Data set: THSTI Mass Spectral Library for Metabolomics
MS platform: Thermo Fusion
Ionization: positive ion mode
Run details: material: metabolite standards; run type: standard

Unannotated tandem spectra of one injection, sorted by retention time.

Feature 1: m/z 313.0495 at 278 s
{"peaks": [[260.7918, 6], [230.0354, 23], [212.0232, 100], [88.8722, 6], [62.9970, 5], [56.0698, 5]]}

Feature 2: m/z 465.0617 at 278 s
{"peaks": [[354.3880, 2], [328.0155, 2], [320.0474, 3], [316.0520, 2], [303.0387, 6], [302.0348, 67], [284.0241, 28], [258.0455, 12], [256.0314, 10], [185.1042, 2], [184.0996, 66], [121.0486, 3], [120.0446, 100], [95.0314, 2], [71.9393, 2], [68.9587, 2]]}

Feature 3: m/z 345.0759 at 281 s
{"peaks": [[230.0349, 13], [215.9150, 6], [212.0233, 100], [194.0142, 29], [176.0029, 6], [120.0449, 11], [77.0455, 6]]}

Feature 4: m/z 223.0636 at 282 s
{"peaks": [[209.0127, 100], [173.0425, 28], [98.1285, 26], [69.0738, 27], [67.0953, 25]]}

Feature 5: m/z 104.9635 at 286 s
{"peaks": [[101.9117, 2], [96.9960, 17], [95.0498, 8], [95.0162, 20], [93.0374, 13], [91.0582, 100], [90.9484, 4], [83.8817, 2], [81.0010, 14], [54.9943, 2]]}

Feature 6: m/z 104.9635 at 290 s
{"peaks": [[96.9960, 15], [96.0063, 3], [95.0501, 9], [95.0162, 18], [93.0375, 8], [91.0576, 100], [90.9483, 3], [81.0010, 17], [64.9931, 2], [50.9949, 2]]}

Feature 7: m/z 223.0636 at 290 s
{"peaks": [[209.0127, 100], [171.9871, 54], [115.9697, 56], [68.0656, 60]]}

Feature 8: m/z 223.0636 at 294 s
{"peaks": [[209.0131, 42], [191.0022, 23], [173.5263, 100], [151.8857, 20], [151.4673, 24], [69.3472, 21], [62.3561, 20], [54.4152, 21]]}

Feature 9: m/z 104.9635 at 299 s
{"peaks": [[96.9960, 19], [95.0501, 10], [95.0167, 20], [93.0375, 10], [91.0576, 100], [90.9484, 4], [81.0010, 18], [52.9144, 2], [50.9270, 2]]}

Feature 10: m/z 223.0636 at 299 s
{"peaks": [[209.0121, 100], [178.9442, 40], [178.1563, 47], [157.0140, 46], [100.0054, 51]]}

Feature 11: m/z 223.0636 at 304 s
{"peaks": [[218.6965, 8], [209.7961, 7], [194.5036, 7], [173.5214, 100], [160.1908, 7], [129.5198, 7], [103.0595, 8], [79.5444, 6], [65.7573, 6], [63.5319, 7]]}

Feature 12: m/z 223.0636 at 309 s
{"peaks": [[209.0132, 20], [173.5262, 100], [173.5170, 39], [171.3425, 9], [154.6695, 9], [150.5463, 8], [144.0390, 9], [122.5351, 9], [93.5231, 8], [82.2283, 9], [77.7403, 9], [75.7429, 8], [73.5106, 8], [69.5954, 10], [51.0923, 9]]}
